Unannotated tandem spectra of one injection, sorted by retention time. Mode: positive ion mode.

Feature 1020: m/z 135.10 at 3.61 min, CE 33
strong (>30%): 135.11
weak (<5%): 88.95

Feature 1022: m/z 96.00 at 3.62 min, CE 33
strong (>30%): 94.87 95.86

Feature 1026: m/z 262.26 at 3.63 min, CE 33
strong (>30%): 200.27
medium (5-30%): 201.31 244.28

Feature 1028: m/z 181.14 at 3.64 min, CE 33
strong (>30%): 132.95 134.06
medium (5-30%): 134.98
weak (<5%): 161.88 163.03

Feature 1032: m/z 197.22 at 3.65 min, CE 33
strong (>30%): 162.93 163.87 179.07 180.16
medium (5-30%): 150.99 165.01 178.09
weak (<5%): 135.06 181.75

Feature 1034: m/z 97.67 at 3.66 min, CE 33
strong (>30%): 97.85
weak (<5%): 54.91 68.90

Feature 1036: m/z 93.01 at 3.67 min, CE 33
strong (>30%): 93.04
weak (<5%): 90.96

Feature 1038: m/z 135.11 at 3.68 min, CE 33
strong (>30%): 135.10
medium (5-30%): 88.88
weak (<5%): 106.98 117.08

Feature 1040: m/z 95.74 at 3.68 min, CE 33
strong (>30%): 94.95 96.00

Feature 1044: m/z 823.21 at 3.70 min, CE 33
strong (>30%): 643.30 659.36 661.34
medium (5-30%): 627.44 628.57 629.56 660.48 805.29
weak (<5%): 357.31 804.61

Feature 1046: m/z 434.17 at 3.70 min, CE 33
strong (>30%): 201.06 219.15 381.16 399.14 416.13
medium (5-30%): 203.06 218.50 380.17 398.43
weak (<5%): 363.13 397.58 417.31

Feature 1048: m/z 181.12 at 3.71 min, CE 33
strong (>30%): 133.04 134.04
medium (5-30%): 132.23 135.07 162.09 162.97

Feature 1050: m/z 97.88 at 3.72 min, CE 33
strong (>30%): 97.94
weak (<5%): 68.87

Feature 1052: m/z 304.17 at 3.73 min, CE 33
strong (>30%): 200.05 286.27 286.96
medium (5-30%): 199.03 218.08 285.15
weak (<5%): 172.15 257.11 258.27

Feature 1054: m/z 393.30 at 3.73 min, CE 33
strong (>30%): 148.97 184.96 202.94 231.26 261.14 273.05
medium (5-30%): 150.11 175.14 201.05 213.08 262.23 278.87 280.12 303.25 333.44 357.22 374.14 375.13

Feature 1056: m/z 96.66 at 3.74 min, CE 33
strong (>30%): 96.89
weak (<5%): 68.95

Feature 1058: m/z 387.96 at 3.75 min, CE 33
strong (>30%): 213.47 327.24 341.28 343.19 355.49 356.31 359.04 369.47 370.34 371.30
medium (5-30%): 176.14 207.22 305.59 314.29 328.49 342.31 344.04 351.39

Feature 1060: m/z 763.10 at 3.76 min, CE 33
strong (>30%): 393.34

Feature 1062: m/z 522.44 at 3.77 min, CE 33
strong (>30%): 329.19 504.50
medium (5-30%): 191.95 193.08 227.09 328.45 330.25 331.26 503.43 505.48
weak (<5%): 164.17 311.28 313.34 324.24 325.28 458.40 502.53

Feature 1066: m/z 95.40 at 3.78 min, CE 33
strong (>30%): 94.91 95.85
medium (5-30%): 93.94

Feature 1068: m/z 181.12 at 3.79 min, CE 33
strong (>30%): 132.99 133.96
medium (5-30%): 135.01 163.04
weak (<5%): 132.05 148.86 161.99

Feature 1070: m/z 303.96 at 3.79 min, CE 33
strong (>30%): 286.84
medium (5-30%): 199.05 271.22 285.14 286.16

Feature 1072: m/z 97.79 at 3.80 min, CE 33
strong (>30%): 97.93
weak (<5%): 54.93 69.01

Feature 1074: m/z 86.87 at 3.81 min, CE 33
strong (>30%): 86.81
weak (<5%): 58.91

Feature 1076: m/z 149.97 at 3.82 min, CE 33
strong (>30%): 150.04
medium (5-30%): 122.08 123.05 130.98 131.93 132.98
weak (<5%): 121.15 129.91 148.15

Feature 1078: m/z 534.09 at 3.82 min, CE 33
strong (>30%): 337.05
medium (5-30%): 215.10 233.03 336.40 354.31 355.01
weak (<5%): 187.16 205.11 318.83

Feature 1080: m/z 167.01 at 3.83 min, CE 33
strong (>30%): 134.83 150.02
medium (5-30%): 119.96 121.03 137.93 148.09 149.00 153.00
weak (<5%): 138.95

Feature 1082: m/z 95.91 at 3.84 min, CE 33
strong (>30%): 95.80
weak (<5%): 67.02 67.97

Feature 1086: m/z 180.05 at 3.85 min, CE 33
strong (>30%): 132.99 162.87
medium (5-30%): 131.92 133.94
weak (<5%): 134.98 160.95

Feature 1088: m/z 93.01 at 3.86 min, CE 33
strong (>30%): 92.87
weak (<5%): 73.02 75.01

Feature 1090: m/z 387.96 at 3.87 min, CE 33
strong (>30%): 191.16 355.22 370.63 371.51
medium (5-30%): 207.00 209.14 315.41 329.21 341.34 342.42 352.31 353.00 356.26 359.15 360.24 365.90 369.47 379.97

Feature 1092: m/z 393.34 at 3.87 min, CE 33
strong (>30%): 201.07 203.08 231.08
medium (5-30%): 149.05 150.05 185.07 213.05 215.19 273.10 279.10 280.13 295.34 303.35 333.28 334.31 374.33 375.26 376.27

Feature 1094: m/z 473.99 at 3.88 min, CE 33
strong (>30%): 427.23
medium (5-30%): 311.32 412.32 413.65 428.22 429.43 455.46 456.41 457.38 458.52
weak (<5%): 297.25 392.57 414.52 454.35 464.59

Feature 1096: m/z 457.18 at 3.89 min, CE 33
strong (>30%): 191.08 209.14 439.06
medium (5-30%): 133.08 403.08 421.22

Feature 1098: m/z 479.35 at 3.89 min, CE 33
strong (>30%): 435.35
medium (5-30%): 289.04 393.40 436.39
weak (<5%): 417.40

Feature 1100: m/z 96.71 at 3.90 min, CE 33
strong (>30%): 95.90 96.99

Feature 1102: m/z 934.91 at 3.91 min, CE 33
strong (>30%): 435.27 477.48 479.50 847.40 891.54
medium (5-30%): 333.17 393.30 562.19 691.29 705.85 805.36 849.28 901.63 902.67 903.49 913.14 915.66 917.29

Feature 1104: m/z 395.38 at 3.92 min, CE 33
strong (>30%): 153.12 215.23 233.12 275.14
medium (5-30%): 152.40 185.04 197.12 203.19 257.12 264.83 276.10 305.25 335.36 376.54 377.46 378.39
weak (<5%): 336.29 362.29

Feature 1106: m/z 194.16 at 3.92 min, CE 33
strong (>30%): 166.00
medium (5-30%): 167.07

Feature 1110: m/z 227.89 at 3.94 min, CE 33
strong (>30%): 211.19
medium (5-30%): 209.12 210.52
weak (<5%): 195.03

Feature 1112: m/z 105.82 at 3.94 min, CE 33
strong (>30%): 105.92
medium (5-30%): 87.88
weak (<5%): 59.96 72.82 86.89 88.92

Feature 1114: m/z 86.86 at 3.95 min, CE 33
strong (>30%): 86.88
weak (<5%): 58.95

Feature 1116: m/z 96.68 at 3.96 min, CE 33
strong (>30%): 95.79 96.90

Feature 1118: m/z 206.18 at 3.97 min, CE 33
strong (>30%): 188.97
weak (<5%): 187.10

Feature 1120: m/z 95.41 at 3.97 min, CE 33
strong (>30%): 66.88

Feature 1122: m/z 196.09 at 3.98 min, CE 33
strong (>30%): 149.97
medium (5-30%): 163.17 163.92
weak (<5%): 149.07

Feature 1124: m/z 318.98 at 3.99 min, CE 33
strong (>30%): 300.35 301.17
medium (5-30%): 226.32 241.10 245.30 255.40 259.35 261.16 262.17 265.30 272.10 275.05 283.28 286.19 287.18 289.25 299.06 302.28

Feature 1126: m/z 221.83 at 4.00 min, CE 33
strong (>30%): 189.99 203.08 204.13
medium (5-30%): 151.10 161.05 163.15 165.15 175.09 176.01 177.10 178.08 179.00 184.94 189.04 193.13 194.08 205.09 206.25

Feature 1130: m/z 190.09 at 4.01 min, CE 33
strong (>30%): 172.93
weak (<5%): 154.97

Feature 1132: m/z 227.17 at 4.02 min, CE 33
strong (>30%): 195.03 209.12
weak (<5%): 179.97 196.13 210.18

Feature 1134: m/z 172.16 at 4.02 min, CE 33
strong (>30%): 154.09
medium (5-30%): 109.00
weak (<5%): 155.10

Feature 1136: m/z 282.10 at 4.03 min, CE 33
strong (>30%): 264.88
medium (5-30%): 162.89 264.06
weak (<5%): 206.93

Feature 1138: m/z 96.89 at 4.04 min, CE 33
strong (>30%): 96.96
weak (<5%): 68.86

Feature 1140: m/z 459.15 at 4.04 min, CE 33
strong (>30%): 193.15 211.14
medium (5-30%): 135.02 175.12 423.22 441.24
weak (<5%): 133.01 231.03

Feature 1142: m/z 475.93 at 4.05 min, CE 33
strong (>30%): 301.30 313.30 344.35 347.27 355.26 356.37 374.48 443.59 456.56 457.28 458.34 459.37 465.68
medium (5-30%): 312.41 357.38 394.64 411.38 417.33

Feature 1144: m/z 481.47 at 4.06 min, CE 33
strong (>30%): 437.36
medium (5-30%): 395.39 438.33
weak (<5%): 419.39

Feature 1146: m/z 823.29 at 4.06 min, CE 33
strong (>30%): 538.27 627.38 659.36 660.32 805.34
medium (5-30%): 506.57 628.35 643.43 661.38 668.50 700.29 773.43 789.27 790.43 791.33 803.49
weak (<5%): 303.19 642.75

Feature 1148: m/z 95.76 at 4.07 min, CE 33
strong (>30%): 94.98 95.91

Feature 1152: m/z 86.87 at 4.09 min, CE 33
strong (>30%): 86.88
weak (<5%): 58.91 68.95

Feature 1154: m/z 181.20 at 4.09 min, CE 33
strong (>30%): 134.02 163.08
medium (5-30%): 132.94 134.97

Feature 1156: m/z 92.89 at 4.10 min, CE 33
strong (>30%): 92.93
weak (<5%): 60.93

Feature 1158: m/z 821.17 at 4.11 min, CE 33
strong (>30%): 627.36 659.34
medium (5-30%): 303.26 641.46 789.48 803.53
weak (<5%): 583.55

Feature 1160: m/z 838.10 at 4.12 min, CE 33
strong (>30%): 674.48 675.38 676.41 714.32 804.28 805.42 806.62 818.33 819.24 820.30
medium (5-30%): 643.34 657.39 682.61 713.33 715.40 809.15 811.07 821.20

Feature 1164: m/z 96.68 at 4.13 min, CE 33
strong (>30%): 95.91 97.00

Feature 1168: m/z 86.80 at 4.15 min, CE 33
strong (>30%): 86.81
weak (<5%): 68.92

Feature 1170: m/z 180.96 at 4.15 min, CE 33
strong (>30%): 133.03 133.92 162.95
medium (5-30%): 132.23 134.99 162.17
weak (<5%): 149.01

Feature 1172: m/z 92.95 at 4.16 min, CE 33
strong (>30%): 92.89
weak (<5%): 65.15 90.85

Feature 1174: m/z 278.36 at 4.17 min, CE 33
strong (>30%): 233.12
medium (5-30%): 90.91 105.04 116.96 155.13 191.07 234.28

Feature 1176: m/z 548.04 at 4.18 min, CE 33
strong (>30%): 531.22
medium (5-30%): 530.47
weak (<5%): 528.65 529.66

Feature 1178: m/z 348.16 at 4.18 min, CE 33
strong (>30%): 331.06
medium (5-30%): 209.15 313.05

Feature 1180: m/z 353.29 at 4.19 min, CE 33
strong (>30%): 249.16 309.10
medium (5-30%): 205.12 250.16 267.13 310.25
weak (<5%): 334.98

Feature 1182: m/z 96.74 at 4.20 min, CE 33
strong (>30%): 96.91
weak (<5%): 55.00

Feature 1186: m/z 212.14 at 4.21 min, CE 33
strong (>30%): 195.03

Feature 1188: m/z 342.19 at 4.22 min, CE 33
strong (>30%): 325.17

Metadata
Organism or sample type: Nicotiana tabacum
Strain: White Burley
Method: LC-MS positive ion mode, Thermo LTQ
Material: leaf
Title: M-CMV infected Nicotiana tabacum
